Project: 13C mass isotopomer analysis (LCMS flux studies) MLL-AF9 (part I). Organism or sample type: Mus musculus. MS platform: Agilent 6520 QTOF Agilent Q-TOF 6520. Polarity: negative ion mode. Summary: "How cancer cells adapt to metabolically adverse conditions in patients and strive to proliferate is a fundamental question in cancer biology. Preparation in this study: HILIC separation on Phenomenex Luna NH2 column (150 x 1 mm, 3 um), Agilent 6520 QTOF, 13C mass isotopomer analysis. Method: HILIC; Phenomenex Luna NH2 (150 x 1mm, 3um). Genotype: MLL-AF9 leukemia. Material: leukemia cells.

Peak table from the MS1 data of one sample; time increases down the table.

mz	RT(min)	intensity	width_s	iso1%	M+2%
780.539	29.53	2.1e3	21	-	-
846.623	29.53	2.0e3	4	-	-
738.210	29.53	1.5e3	55	-	-
423.090	29.53	1.5e3	21	-	-
347.091	29.53	1.4e3	13	-	-
921.523	29.53	1.3e3	34	-	-
561.313	29.53	1.3e3	15	-	-
466.142	29.55	2.4e3	6	-	-
603.296	29.55	1.5e3	36	53	67
783.245	29.57	3.9e3	45	-	-
805.986	29.58	3.9e3	5	-	-
737.210	29.58	2.9e3	50	-	-
359.116	29.58	1.6e3	206	-	-
786.245	29.58	1.4e3	41	-	-
289.061	29.60	1.8e3	7	-	-
297.152	29.60	1.6e3	18	-	-
830.585	29.60	1.3e3	6	-	-
784.248	29.62	2.5e3	43	-	-
565.228	29.62	1.6e3	43	-	-
391.300	29.65	3.2e3	7	-	-
366.265	29.65	1.9e3	41	-	-
862.645	29.65	1.5e3	9	-	-
806.568	29.65	1.3e3	53	-	-
390.310	29.67	5.2e3	64	-	-
271.154	29.73	1.4e3	13	-	-
265.146	29.73	1.2e3	42	-	-
639.209	29.77	1.3e3	86	-	-
677.499	29.78	1.5e3	18	-	-
578.504	29.80	5.6e3	149	-	-
466.144	29.80	2.3e3	10	-	-
680.563	29.80	1.6e3	67	-	-
444.243	29.82	1.8e3	15	-	-
682.578	29.82	1.3e3	22	-	-
325.183	29.83	2.9e3	71	-	-
261.058	29.83	1.6e3	7	-	-
796.307	29.83	1.3e3	36	-	-
780.527	29.85	1.5e3	7	-	-
1043.245	29.85	1.3e3	71	-	-
331.099	29.87	1.3e3	36	-	-
525.140	29.88	1.4e3	55	32	-
329.091	29.88	1.4e3	41	-	-
593.133	29.88	1.4e3	8	-	-
792.571	29.90	4.1e3	162	-	-
795.309	29.90	3.0e3	36	-	-
762.558	29.92	4.9e3	134	55	-
593.127	29.95	1.3e3	8	54	-
830.573	29.97	1.4e3	22	-	-
311.167	29.98	4.3e3	90	-	-
582.517	29.98	1.4e3	31	-	-
682.563	29.98	1.4e3	16	-	-
834.291	30.00	1.7e3	8	-	-
519.266	30.00	1.5e3	11	-	-
115.074	30.02	1.6e3	9	-	-
518.274	30.02	1.4e3	73	-	-
1041.248	30.03	1.3e3	69	89	-
586.520	30.05	1.5e3	40	-	-
193.055	30.05	1.3e3	13	-	-
581.516	30.05	1.2e3	132	-	-
1101.337	30.07	2.1e3	33	-	-
599.541	30.07	1.3e3	116	-	-
677.489	30.08	1.5e3	7	-	-
525.142	30.10	1.3e3	91	-	-
466.142	30.12	2.2e3	9	-	-
593.129	30.12	1.3e3	57	-	-
601.514	30.15	1.5e3	55	-	-
949.219	30.15	1.4e3	66	-	-
593.257	30.17	1.8e3	28	45	66
1102.337	30.18	1.9e3	35	97	64
586.509	30.18	1.5e3	11	-	-
197.806	30.18	1.3e3	14	-	-
388.129	30.18	1.2e3	82	-	-
579.508	30.20	2.0e3	145	-	-
479.173	30.22	1.4e3	167	-	-
466.147	30.27	2.0e3	9	-	-
853.275	30.27	1.7e3	61	-	-
726.528	30.27	1.5e3	19	-	-
765.554	30.27	1.3e3	63	-	-
572.480	30.32	3.3e3	219	-	-
444.240	30.33	1.4e3	36	-	-
865.606	30.35	1.3e3	21	-	-
197.807	30.35	1.3e3	35	-	-
893.253	30.37	1.8e3	47	-	-
600.233	30.37	1.7e3	326	-	-
519.263	30.37	1.5e3	31	-	-
271.156	30.37	1.4e3	8	-	-
423.093	30.37	1.4e3	91	-	-
441.259	30.38	2.5e3	10	43	-
751.537	30.38	1.6e3	24	-	-
677.495	30.38	1.6e3	10	-	-
598.540	30.40	2.6e3	119	-	-
445.231	30.40	1.8e3	64	-	-
850.617	30.42	2.1e3	24	-	-
906.304	30.42	1.4e3	48	-	-
780.506	30.42	1.4e3	11	-	-
854.277	30.42	1.3e3	35	-	-
681.485	30.43	1.6e3	38	-	-
891.251	30.45	5.7e3	73	-	-
864.593	30.45	3.6e3	10	-	-
466.124	30.45	2.5e3	9	-	-
303.233	30.45	1.5e3	17	-	-
868.599	30.45	1.3e3	26	-	-
645.446	30.47	1.3e3	66	-	-
345.089	30.48	2.3e3	35	-	-
573.478	30.52	1.3e3	17	-	-
814.564	30.53	4.8e3	83	-	-
903.303	30.53	2.7e3	47	69	86
681.567	30.53	1.5e3	30	-	-
892.252	30.55	3.4e3	76	-	-
330.079	30.58	1.3e3	47	-	-
890.254	30.60	5.1e3	72	-	-
685.600	30.60	1.6e3	16	-	-
331.101	30.60	1.4e3	33	-	-
465.146	30.62	5.0e3	58	-	-
673.488	30.63	3.9e3	79	-	-
852.505	30.65	1.3e3	8	64	-
439.282	30.67	1.7e3	61	-	-
815.566	30.68	2.5e3	77	-	-
863.644	30.68	1.8e3	20	-	-
441.276	30.68	1.8e3	8	-	-
303.231	30.68	1.4e3	49	-	-
573.477	30.68	1.3e3	68	-	-
171.137	30.72	1.6e3	258	-	-
767.546	30.72	1.4e3	35	-	-
849.609	30.73	5.6e3	66	56	20
677.505	30.77	1.6e3	30	-	-
824.575	30.78	2.4e3	208	-	-
601.511	30.78	1.3e3	36	-	-
443.242	30.82	2.5e3	10	-	-
677.517	30.82	1.4e3	10	-	-
851.596	30.83	1.3e3	8	-	-
649.467	30.83	1.3e3	9	-	-
798.554	30.88	3.0e3	178	-	-
864.627	30.88	2.5e3	26	-	-
816.575	30.88	1.4e3	77	-	-
311.167	30.92	2.4e3	53	-	-
445.226	30.95	1.4e3	10	-	-
830.287	30.95	1.4e3	68	-	-
407.157	30.95	1.3e3	21	-	-
561.319	30.97	1.9e3	138	45	49
777.562	30.97	1.6e3	229	-	-
544.469	31.03	1.6e3	35	-	-
639.204	31.03	1.3e3	13	-	-
115.075	31.05	2.1e3	250	-	-
780.554	31.05	1.3e3	34	-	-
846.627	31.07	4.1e3	52	-	-
803.566	31.08	2.9e3	99	-	-
274.051	31.08	1.8e3	133	-	-
718.540	31.08	1.3e3	73	-	-
400.054	31.08	1.3e3	41	-	-
542.469	31.10	3.7e3	104	-	-
441.272	31.10	1.9e3	21	-	-
863.652	31.10	1.5e3	9	-	-
525.318	31.12	4.1e3	59	40	-
802.561	31.13	5.4e3	83	-	-
679.485	31.13	1.4e3	8	-	-
674.501	31.15	2.5e3	91	-	-
329.091	31.15	1.6e3	74	-	-
681.556	31.18	2.7e3	14	-	-
527.316	31.18	2.2e3	49	53	-
463.325	31.18	1.4e3	72	-	-
544.464	31.22	1.6e3	10	-	-
683.567	31.22	1.5e3	27	-	-
445.228	31.22	1.3e3	25	-	-
249.973	31.22	1.3e3	79	-	-
875.604	31.23	1.4e3	75	-	-
765.568	31.23	1.2e3	12	-	-
527.312	31.25	2.2e3	10	-	-
863.628	31.25	1.7e3	12	-	-
828.591	31.27	1.6e3	29	-	-
771.554	31.27	1.5e3	32	-	-
119.031	31.28	1.7e3	5	-	-
745.556	31.30	5.9e3	176	-	-
544.469	31.30	1.7e3	38	-	-
868.604	31.32	1.7e3	85	-	-
279.232	31.32	1.6e3	24	-	-
518.279	31.35	3.0e3	48	-	-
657.568	31.37	1.8e3	19	-	-
543.473	31.37	1.5e3	96	-	-
669.607	31.37	1.3e3	66	-	-
439.281	31.38	2.3e3	46	35	-
516.281	31.40	6.2e3	63	-	-
752.541	31.40	2.9e3	132	-	-
746.557	31.40	1.9e3	167	-	-
776.557	31.40	1.9e3	52	-	-
877.600	31.42	1.4e3	33	-	-
753.533	31.42	1.4e3	67	-	-
519.271	31.43	1.9e3	63	-	-
441.273	31.45	1.9e3	16	-	-
279.232	31.45	1.9e3	42	-	-
850.631	31.45	1.7e3	12	-	-
756.473	31.47	1.8e3	35	-	-
798.551	31.50	1.8e3	21	-	-
658.572	31.53	1.5e3	80	-	-
466.151	31.57	1.8e3	7	-	-
389.306	31.57	1.5e3	92	-	-
599.444	31.57	1.4e3	36	-	-
587.510	31.57	1.3e3	58	-	-
772.546	31.60	1.3e3	73	-	-
674.496	31.63	1.6e3	63	-	-
176.044	31.63	1.3e3	142	-	-
